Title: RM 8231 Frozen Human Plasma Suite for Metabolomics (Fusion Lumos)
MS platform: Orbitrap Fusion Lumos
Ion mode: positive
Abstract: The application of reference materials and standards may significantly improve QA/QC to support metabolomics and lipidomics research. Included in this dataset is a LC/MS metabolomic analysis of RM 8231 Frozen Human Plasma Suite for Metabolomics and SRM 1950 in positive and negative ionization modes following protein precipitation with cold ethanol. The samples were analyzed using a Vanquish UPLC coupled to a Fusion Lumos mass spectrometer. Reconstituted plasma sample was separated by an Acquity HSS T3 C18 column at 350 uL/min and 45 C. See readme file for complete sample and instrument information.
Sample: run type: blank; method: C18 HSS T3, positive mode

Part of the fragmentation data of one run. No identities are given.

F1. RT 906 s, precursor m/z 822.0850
tall [30-100%]: 86.0956 184.0724. medium [10-30%]: 124.9990 185.0759. short [0-10%]: 71.0722 163.0144 506.3604 526.3292.

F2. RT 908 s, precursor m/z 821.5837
tall [30-100%]: 184.0724. medium [10-30%]: 86.0956 124.9988 185.0756. short [0-10%]: 506.3581 526.3282.

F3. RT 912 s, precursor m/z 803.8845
tall [30-100%]: 184.0721. medium [10-30%]: 86.0957 124.9989 185.0750. short [0-10%]: 184.1669 601.0188 601.1400.

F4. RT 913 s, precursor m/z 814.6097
tall [30-100%]: 184.0724. medium [10-30%]: 86.0956 185.0757. short [0-10%]: 124.9989 186.0769.

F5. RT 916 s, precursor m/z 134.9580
tall [30-100%]: 56.9642 70.9796 88.9899. medium [10-30%]: 58.9420 107.0000. short [0-10%]: 57.9342 75.9446 79.0534 84.9588 95.0482.

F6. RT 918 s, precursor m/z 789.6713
tall [30-100%]: 184.0724 185.0757. medium [10-30%]: 86.0956 186.0769. short [0-10%]: 124.9989.

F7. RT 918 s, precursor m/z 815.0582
tall [30-100%]: 184.0725. medium [10-30%]: 86.0957 124.9990. short [0-10%]: 185.0757 502.3291.

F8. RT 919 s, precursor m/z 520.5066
tall [30-100%]: 184.0725. medium [10-30%]: 264.2674 299.0600 502.4966. short [0-10%]: 86.0955 91.0569 167.0545 280.2631 300.0623 520.5090.

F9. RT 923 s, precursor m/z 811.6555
tall [30-100%]: 184.0724. medium [10-30%]: 86.0956 185.0755. short [0-10%]: 124.9989 146.9808.

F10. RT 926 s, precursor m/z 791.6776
tall [30-100%]: 184.0724. medium [10-30%]: 86.0956 185.0754 186.0770. short [0-10%]: 87.0993 124.9988 187.0797 262.2510.

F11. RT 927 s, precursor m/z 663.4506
tall [30-100%]: 383.1391 439.2007 495.2631 551.3262. medium [10-30%]: 57.0693 86.0955 327.0764 607.3882. short [0-10%]: 495.1774.

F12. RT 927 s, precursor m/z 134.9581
tall [30-100%]: 56.9643 70.9797 88.9899. medium [10-30%]: 58.9421 107.0001. short [0-10%]: 57.9343 75.9446 79.0534 84.9588 121.0155.

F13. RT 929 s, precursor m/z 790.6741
tall [30-100%]: 184.0724 185.0757. medium [10-30%]: 86.0957 186.0769. short [0-10%]: 87.0991 124.9989.

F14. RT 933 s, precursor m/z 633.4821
tall [30-100%]: 313.2033 321.2091 339.2192. medium [10-30%]: 331.2137 377.2353 395.2449. short [0-10%]: 98.9744 264.2685 295.1930 357.2313.

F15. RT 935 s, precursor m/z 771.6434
tall [30-100%]: 184.0724. medium [10-30%]: 86.0956 185.0757 771.6476. short [0-10%]: 124.9989.

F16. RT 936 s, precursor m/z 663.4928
tall [30-100%]: 383.1390 439.2012 495.2636 551.3267. medium [10-30%]: 57.0692 327.0763 607.3884 663.4917. short [0-10%]: 161.0279.

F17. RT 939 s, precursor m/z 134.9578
tall [30-100%]: 56.9643 70.9797 88.9900. medium [10-30%]: 58.9421 107.0002. short [0-10%]: 57.9343 75.9447 79.0535 84.9589 104.9472.

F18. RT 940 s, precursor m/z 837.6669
tall [30-100%]: 184.0724. medium [10-30%]: 86.0956 124.9989 185.0758.

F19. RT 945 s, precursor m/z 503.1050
tall [30-100%]: 91.0565 149.0438 167.0542 299.0599 344.9753. medium [10-30%]: 73.0461 86.0954 239.0941 264.2677 415.0337.

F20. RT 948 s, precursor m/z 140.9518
tall [30-100%]: 113.0180. medium [10-30%]: 99.0024 127.0335. short [0-10%]: 60.9860 78.9963 80.9920 95.0076 97.0068 111.0223 115.0532.

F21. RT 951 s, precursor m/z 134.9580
tall [30-100%]: 56.9643 70.9797 88.9900. medium [10-30%]: 58.9421 107.0002. short [0-10%]: 57.9343 75.9446 84.9589 95.0482 104.9472.

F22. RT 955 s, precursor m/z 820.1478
tall [30-100%]: 184.0724. medium [10-30%]: 86.0956 185.0758. short [0-10%]: 60.0803 104.1062 124.9989.

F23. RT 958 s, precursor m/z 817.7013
tall [30-100%]: 184.0725. medium [10-30%]: 86.0957 185.0758. short [0-10%]: 124.9990 186.0770.

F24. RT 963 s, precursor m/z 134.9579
tall [30-100%]: 56.9643 70.9797 88.9900. medium [10-30%]: 58.9421 107.0001. short [0-10%]: 57.9343 75.9447 84.9589.

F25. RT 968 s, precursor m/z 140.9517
tall [30-100%]: 113.0179. medium [10-30%]: 99.0024 111.0223 127.0335. short [0-10%]: 60.9859 78.9963 80.9920 95.0076 97.0067.

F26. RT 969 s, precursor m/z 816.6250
tall [30-100%]: 184.0724. medium [10-30%]: 86.0956 185.0756. short [0-10%]: 124.9989.

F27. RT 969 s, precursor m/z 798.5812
tall [30-100%]: 184.0724. medium [10-30%]: 86.0956 185.0755. short [0-10%]: 124.9989.

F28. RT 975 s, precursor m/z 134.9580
tall [30-100%]: 56.9643 70.9797 88.9900. medium [10-30%]: 58.9421 107.0002. short [0-10%]: 57.9343 75.9447 76.9525 84.9589 121.0156.

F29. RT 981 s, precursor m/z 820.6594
tall [30-100%]: 184.0723. medium [10-30%]: 86.0956 820.6631. short [0-10%]: 124.9989.

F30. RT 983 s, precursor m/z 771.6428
tall [30-100%]: 184.0724. medium [10-30%]: 86.0956 185.0756. short [0-10%]: 124.9989 771.6460.

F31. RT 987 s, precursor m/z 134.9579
tall [30-100%]: 56.9643 70.9798 88.9900. medium [10-30%]: 58.9421 107.0002. short [0-10%]: 57.9343 75.9447 79.0535 84.9589.

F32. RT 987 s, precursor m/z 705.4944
tall [30-100%]: 321.2089 339.2190 343.1930. short [0-10%]: 294.3155 357.2319 377.2336 395.2478.

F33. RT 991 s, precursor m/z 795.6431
tall [30-100%]: 184.0723. medium [10-30%]: 86.0956 185.0756. short [0-10%]: 124.9989.

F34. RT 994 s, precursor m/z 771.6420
tall [30-100%]: 184.0724. medium [10-30%]: 86.0956 185.0758. short [0-10%]: 124.9989.

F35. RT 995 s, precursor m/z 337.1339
tall [30-100%]: 56.9645 154.9315 172.9420 190.9525. medium [10-30%]: 136.9210 323.1188. short [0-10%]: 81.0695 95.0850 186.9577 204.9681.

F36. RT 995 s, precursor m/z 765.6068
tall [30-100%]: 184.0723 185.0756. medium [10-30%]: 86.0957 186.0768. short [0-10%]: 60.0802 81.0691 87.0990 124.9988.

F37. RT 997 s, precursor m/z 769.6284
tall [30-100%]: 184.0724. medium [10-30%]: 86.0956 769.6307. short [0-10%]: 95.0846 124.9989.

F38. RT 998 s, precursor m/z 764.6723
tall [30-100%]: 184.0724. medium [10-30%]: 86.0956 185.0757 186.0769. short [0-10%]: 124.9990.

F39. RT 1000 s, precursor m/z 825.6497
tall [30-100%]: 184.0724. medium [10-30%]: 86.0956 185.0758. short [0-10%]: 124.9989 186.0768.

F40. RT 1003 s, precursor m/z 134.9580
tall [30-100%]: 56.9643 70.9797 88.9900. medium [10-30%]: 58.9421 107.0001. short [0-10%]: 57.9343 75.9446 79.0535 84.9589 104.9472.

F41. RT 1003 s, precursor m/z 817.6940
tall [30-100%]: 184.0724. medium [10-30%]: 86.0956 185.0757 186.0768. short [0-10%]: 60.0802 124.9990.

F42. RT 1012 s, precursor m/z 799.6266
tall [30-100%]: 184.0724 185.0756. medium [10-30%]: 86.0956 124.9989 186.0768. short [0-10%]: 60.0802 87.0991.

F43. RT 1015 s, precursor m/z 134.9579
tall [30-100%]: 56.9643 70.9797 88.9900. medium [10-30%]: 58.9421 107.0001. short [0-10%]: 57.9343 75.9446 79.0535 84.9589 95.0483.

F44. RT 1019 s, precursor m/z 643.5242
tall [30-100%]: 81.0695 95.0852 184.0728 264.2657 277.1974 278.2823 486.9960 553.5777 594.1616.

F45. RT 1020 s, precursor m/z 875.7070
tall [30-100%]: 184.0725. medium [10-30%]: 86.0956 124.9989 185.0758.

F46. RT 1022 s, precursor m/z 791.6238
tall [30-100%]: 184.0724. medium [10-30%]: 86.0956 185.0757 186.0769. short [0-10%]: 124.9989.

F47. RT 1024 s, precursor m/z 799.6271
tall [30-100%]: 184.0724 185.0755. medium [10-30%]: 86.0956 186.0767. short [0-10%]: 60.0802 87.0990 124.9989.

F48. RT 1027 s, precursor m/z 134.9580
tall [30-100%]: 56.9643 70.9797 88.9899. medium [10-30%]: 58.9421 107.0001. short [0-10%]: 57.9343 75.9447 104.9472 121.0155 125.0106.

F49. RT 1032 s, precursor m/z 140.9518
tall [30-100%]: 113.0180. medium [10-30%]: 99.0024 111.0223 127.0336. short [0-10%]: 60.9860 78.9963 80.9921 97.0068 115.0534.

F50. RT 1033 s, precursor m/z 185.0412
tall [30-100%]: 87.0990 88.9518. medium [10-30%]: 106.9623 124.9989 126.0021. short [0-10%]: 56.9643 60.9571 98.9832 156.9737 174.9845.

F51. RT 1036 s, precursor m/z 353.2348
tall [30-100%]: 321.2089 339.2191. medium [10-30%]: 56.9643. short [0-10%]: 353.2346.

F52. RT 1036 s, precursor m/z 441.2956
tall [30-100%]: 441.2957. medium [10-30%]: 86.0956 315.1540 339.2198. short [0-10%]: 57.0692 96.8679 184.0722 321.2083 322.1726 375.2178.

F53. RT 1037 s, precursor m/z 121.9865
tall [30-100%]: 57.9343. medium [10-30%]: 107.9706. short [0-10%]: 59.9400.

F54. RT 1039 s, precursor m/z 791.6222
tall [30-100%]: 184.0724 185.0758. medium [10-30%]: 86.0956 186.0768 371.2257. short [0-10%]: 87.0990 124.9989 146.9807 667.6196.

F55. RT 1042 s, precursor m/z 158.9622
tall [30-100%]: 130.9319. medium [10-30%]: 56.9643 148.9425. short [0-10%]: 84.9590 91.0535 112.9215 131.0182 131.0843.

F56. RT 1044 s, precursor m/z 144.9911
tall [30-100%]: 56.9643 84.9590. medium [10-30%]: 102.9695. short [0-10%]: 130.9319.

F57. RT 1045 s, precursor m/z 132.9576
tall [30-100%]: 68.9816 86.9920 105.0025. medium [10-30%]: 119.0181 123.0131. short [0-10%]: 91.0233 101.0076 104.9071.

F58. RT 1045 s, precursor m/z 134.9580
tall [30-100%]: 56.9643 70.9798 88.9901. medium [10-30%]: 107.0003. short [0-10%]: 84.9590.

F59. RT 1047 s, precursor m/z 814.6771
tall [30-100%]: 184.0724. medium [10-30%]: 86.0956 185.0757 186.0770. short [0-10%]: 124.9989.

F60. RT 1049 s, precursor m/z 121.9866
tall [30-100%]: 57.9343. medium [10-30%]: 107.9707. short [0-10%]: 59.9400.

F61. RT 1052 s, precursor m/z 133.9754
tall [30-100%]: 69.9824 87.9928 101.9490 106.0034. medium [10-30%]: 56.9643 71.9512 105.0025 119.9596 120.0191 124.0139.

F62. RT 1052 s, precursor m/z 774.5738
tall [30-100%]: 146.9805 651.5846. short [0-10%]: 104.1060 611.5938 650.5805.

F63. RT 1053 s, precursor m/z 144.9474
tall [30-100%]: 56.9643 84.9590. medium [10-30%]: 102.9695. short [0-10%]: 130.9319.

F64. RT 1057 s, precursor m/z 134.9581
tall [30-100%]: 56.9643 70.9798 88.9901. medium [10-30%]: 84.9590 107.0002.

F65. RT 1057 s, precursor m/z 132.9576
tall [30-100%]: 68.9815 86.9919 105.0023. medium [10-30%]: 119.0179 123.0128. short [0-10%]: 56.9417 70.0645 91.0232 101.0075 104.9069.

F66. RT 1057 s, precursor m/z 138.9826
tall [30-100%]: 74.9302 111.0223 125.0379. medium [10-30%]: 60.9572 74.9727 92.9831 97.0068 121.0387. short [0-10%]: 78.9963 93.0439.

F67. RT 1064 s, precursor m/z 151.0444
tall [30-100%]: 56.9417 72.9365 90.9469 104.9625 122.9730. medium [10-30%]: 74.9521 86.9522 88.9677 102.9469. short [0-10%]: 108.9575.

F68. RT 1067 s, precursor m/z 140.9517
tall [30-100%]: 113.0180. medium [10-30%]: 99.0024 111.0224 127.0336. short [0-10%]: 56.9643 60.9860 78.9963 80.9921 97.0068 115.0533.

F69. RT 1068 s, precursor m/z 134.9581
tall [30-100%]: 56.9643 70.9798 84.9590 88.9900. medium [10-30%]: 102.9694 107.0002. short [0-10%]: 79.0536.

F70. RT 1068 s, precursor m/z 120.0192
tall [30-100%]: 55.9339 72.9365. medium [10-30%]: 56.9418 90.9469. short [0-10%]: 57.9422 73.9369 103.0534 104.9625 106.0033.

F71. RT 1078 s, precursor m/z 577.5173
tall [30-100%]: 57.0697 69.0696 71.0852 81.0695 83.0852 91.0570 95.0852 109.1008 239.0946 577.5191.

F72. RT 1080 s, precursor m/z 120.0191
tall [30-100%]: 55.9339. medium [10-30%]: 72.9365 90.9469. short [0-10%]: 56.9417 57.9422 87.9928 101.9490 103.0534 104.9625 106.0033.

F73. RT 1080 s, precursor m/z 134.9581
tall [30-100%]: 56.9643 84.9589. medium [10-30%]: 102.9694. short [0-10%]: 70.9796 88.9898 107.0000.

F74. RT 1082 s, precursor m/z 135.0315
tall [30-100%]: 56.9643 84.9589. medium [10-30%]: 102.9694. short [0-10%]: 70.9796 88.9898 107.0001.

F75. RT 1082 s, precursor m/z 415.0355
tall [30-100%]: 73.0460 91.0564 313.2033 344.9746. medium [10-30%]: 331.2138 415.0348. short [0-10%]: 295.1937 326.9659.

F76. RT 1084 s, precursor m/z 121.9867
tall [30-100%]: 57.9343. medium [10-30%]: 107.9707. short [0-10%]: 55.9339 56.9643 59.9399 71.9512 94.0643 95.0482.

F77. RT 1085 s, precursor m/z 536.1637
tall [30-100%]: 299.0603. medium [10-30%]: 73.0461 91.0567 149.0439 167.0545 239.0949 281.0500 344.9754 415.0353. short [0-10%]: 359.0245.

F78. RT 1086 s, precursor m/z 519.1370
tall [30-100%]: 167.0542 299.0603. medium [10-30%]: 73.0460 91.0564 149.0437 239.0937 281.0503 344.9750 415.0354. short [0-10%]: 359.0271.

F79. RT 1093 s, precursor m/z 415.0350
tall [30-100%]: 73.0460 91.0565 313.2033 344.9750. medium [10-30%]: 331.2140 415.0350. short [0-10%]: 295.1935 326.9651.

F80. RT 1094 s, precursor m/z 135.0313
tall [30-100%]: 56.9643 84.9589. medium [10-30%]: 102.9694.

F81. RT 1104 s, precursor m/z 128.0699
tall [30-100%]: 70.0645 82.0644 100.0748 128.0700. medium [10-30%]: 55.0538. short [0-10%]: 57.0442 67.0410 68.0488 83.0722 110.0592.

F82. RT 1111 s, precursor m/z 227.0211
tall [30-100%]: 227.0199. medium [10-30%]: 55.0536 56.9643 57.0692 69.0691 81.0692 84.9588 209.0107 210.9892 216.9658.

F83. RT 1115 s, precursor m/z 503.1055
tall [30-100%]: 167.0546 299.0602. medium [10-30%]: 73.0464 91.0568 149.0441 239.0936 281.0503 344.9746 359.0264 415.0343.

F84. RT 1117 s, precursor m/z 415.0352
tall [30-100%]: 73.0460 91.0564 344.9747. medium [10-30%]: 313.2030 331.2134 415.0346. short [0-10%]: 295.1934 326.9664.

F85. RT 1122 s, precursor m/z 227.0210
tall [30-100%]: 227.0200. medium [10-30%]: 55.0537 57.0694 69.0692 81.0691 83.0847 84.9593 209.0095 210.9896 211.0090.

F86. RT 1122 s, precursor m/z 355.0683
tall [30-100%]: 73.0462 91.0566 286.0092. medium [10-30%]: 74.0457 92.0561 269.9779 285.0084. short [0-10%]: 72.0801 74.0497 268.9781.

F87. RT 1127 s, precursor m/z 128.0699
tall [30-100%]: 55.0538 70.0645 82.0644 100.0749 128.0701. medium [10-30%]: 57.0443 67.0411 110.0592. short [0-10%]: 53.0382 80.0488.

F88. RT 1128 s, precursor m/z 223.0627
tall [30-100%]: 209.0103. medium [10-30%]: 73.0462 91.0566 192.9630 207.0321 223.0618. short [0-10%]: 84.9589 178.9472 191.0004 208.9582.

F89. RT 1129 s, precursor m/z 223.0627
tall [30-100%]: 210.0106. medium [10-30%]: 55.9338 84.9590 93.0689 193.9635 208.0320 208.9556 209.0101. short [0-10%]: 56.9643 73.8774.

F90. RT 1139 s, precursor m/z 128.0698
tall [30-100%]: 55.0538 70.0645 82.0643 100.0748 128.0700. medium [10-30%]: 57.0442 67.0410 110.0591. short [0-10%]: 53.0381 80.0488.

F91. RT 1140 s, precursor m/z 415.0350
tall [30-100%]: 73.0460 91.0564 313.2031 344.9745. medium [10-30%]: 331.2137 415.0347. short [0-10%]: 61.0097 295.1938 326.9667.

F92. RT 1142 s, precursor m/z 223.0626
tall [30-100%]: 84.9589 210.0110. medium [10-30%]: 55.9340 56.9642 73.0463 91.0567 114.0844 193.9627 209.0107.

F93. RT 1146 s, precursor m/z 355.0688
tall [30-100%]: 73.0462 91.0566 286.0089. medium [10-30%]: 72.0801 74.0456 92.0562 269.9776 285.0084. short [0-10%]: 74.0497 268.9774.

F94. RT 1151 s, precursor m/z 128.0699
tall [30-100%]: 55.0538 70.0645 82.0644 100.0748 128.0701. medium [10-30%]: 57.0442 67.0411 110.0590. short [0-10%]: 53.0381 86.0593.

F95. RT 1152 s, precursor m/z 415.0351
tall [30-100%]: 73.0460 91.0564 344.9746. medium [10-30%]: 313.2033 331.2139 415.0352. short [0-10%]: 295.1938 326.9647.

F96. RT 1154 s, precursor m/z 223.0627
tall [30-100%]: 209.0105. medium [10-30%]: 73.0461 91.0565 192.9631 207.0322. short [0-10%]: 84.9588 178.9475 191.0008 208.9577 223.0624.

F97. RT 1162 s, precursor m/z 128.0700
tall [30-100%]: 55.0538 70.0645 82.0643 100.0748 128.0700. medium [10-30%]: 57.0442 110.0591. short [0-10%]: 53.0381 67.0410 80.0487.

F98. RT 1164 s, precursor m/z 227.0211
tall [30-100%]: 227.0199. medium [10-30%]: 55.0537 56.9643 57.0692 67.0536 69.0693 84.9589 209.0107 210.9893 211.0079.

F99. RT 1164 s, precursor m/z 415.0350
tall [30-100%]: 73.0460 91.0564 344.9747. medium [10-30%]: 313.2032 331.2133 415.0353. short [0-10%]: 295.1931 326.9653.

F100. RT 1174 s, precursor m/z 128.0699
tall [30-100%]: 55.0538 70.0645 82.0644 100.0749 128.0701. medium [10-30%]: 57.0443 67.0411 110.0592. short [0-10%]: 53.0381 83.0723.

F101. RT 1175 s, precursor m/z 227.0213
tall [30-100%]: 57.0692 84.9589 227.0199. medium [10-30%]: 55.0536 56.9643 69.0694 83.0846 209.0100 210.9896 211.0086.

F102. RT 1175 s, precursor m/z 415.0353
tall [30-100%]: 73.0460 91.0564 344.9747. medium [10-30%]: 313.2032 331.2140 415.0346. short [0-10%]: 295.1940 326.9652.

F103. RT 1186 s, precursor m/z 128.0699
tall [30-100%]: 55.0538 70.0645 82.0644 100.0748 128.0700. medium [10-30%]: 57.0443 67.0410 110.0591. short [0-10%]: 54.0334 86.0594.

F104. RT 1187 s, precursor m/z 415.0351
tall [30-100%]: 73.0460 91.0564 313.2030 344.9745 415.0350. medium [10-30%]: 331.2136. short [0-10%]: 295.1928 326.9643.

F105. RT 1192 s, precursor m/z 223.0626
tall [30-100%]: 209.0105. medium [10-30%]: 73.0461 84.9590 91.0565 192.9631 207.0323 223.0622. short [0-10%]: 56.9643 69.0694 178.9479.

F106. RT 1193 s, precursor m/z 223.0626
tall [30-100%]: 210.0109. medium [10-30%]: 56.9646 73.0460 84.9589 115.0776 193.9634 209.0107. short [0-10%]: 73.0173 106.8819.

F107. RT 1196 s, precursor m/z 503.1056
tall [30-100%]: 91.0569 149.0443 167.0547 299.0606 344.9753. medium [10-30%]: 73.0464 239.0942 281.0506 359.0273 415.0352.

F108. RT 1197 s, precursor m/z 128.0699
tall [30-100%]: 55.0538 70.0645 82.0644 100.0749 128.0700. medium [10-30%]: 57.0443 67.0411 110.0591. short [0-10%]: 54.0333 80.0486.

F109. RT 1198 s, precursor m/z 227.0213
tall [30-100%]: 227.0202. medium [10-30%]: 55.0539 56.9644 57.0694 69.0692 81.0691 84.9589 209.0094 210.9898 211.0097.

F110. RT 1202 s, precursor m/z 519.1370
tall [30-100%]: 167.0547 299.0602. medium [10-30%]: 73.0464 91.0569 149.0443 239.0939 281.0502 344.9747. short [0-10%]: 359.0271 415.0353.

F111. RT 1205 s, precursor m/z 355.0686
tall [30-100%]: 73.0462 91.0566 286.0089. medium [10-30%]: 74.0457 92.0561 269.9778 285.0085. short [0-10%]: 72.0802 268.9773 304.0219.

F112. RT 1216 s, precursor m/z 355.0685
tall [30-100%]: 73.0461 91.0566 286.0091. medium [10-30%]: 74.0456 92.0561 269.9782 285.0082. short [0-10%]: 72.0802 74.0497 268.9763.

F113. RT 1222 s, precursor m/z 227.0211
tall [30-100%]: 227.0199. medium [10-30%]: 55.0538 56.9642 57.0694 69.0692 84.9588 166.9447 209.0103 210.9892 211.0086.

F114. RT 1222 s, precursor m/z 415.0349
tall [30-100%]: 73.0460 91.0564 344.9746. medium [10-30%]: 313.2032 331.2140 415.0352. short [0-10%]: 295.1931 326.9649.

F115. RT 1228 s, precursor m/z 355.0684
tall [30-100%]: 73.0461 91.0565 286.0085. medium [10-30%]: 74.0456 92.0560 269.9773 285.0081. short [0-10%]: 72.0801 74.0497 268.9757.

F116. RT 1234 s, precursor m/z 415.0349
tall [30-100%]: 73.0460 91.0564 344.9747. medium [10-30%]: 313.2033 331.2135 415.0345. short [0-10%]: 295.1937 326.9655.

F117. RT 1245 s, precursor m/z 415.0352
tall [30-100%]: 73.0460 91.0564 344.9745. medium [10-30%]: 313.2029 331.2139 415.0351. short [0-10%]: 295.1933 326.9655.

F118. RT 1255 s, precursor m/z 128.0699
tall [30-100%]: 55.0538 70.0645 82.0643 100.0748 128.0700. medium [10-30%]: 57.0443 67.0410 110.0592. short [0-10%]: 53.0381 54.0334.
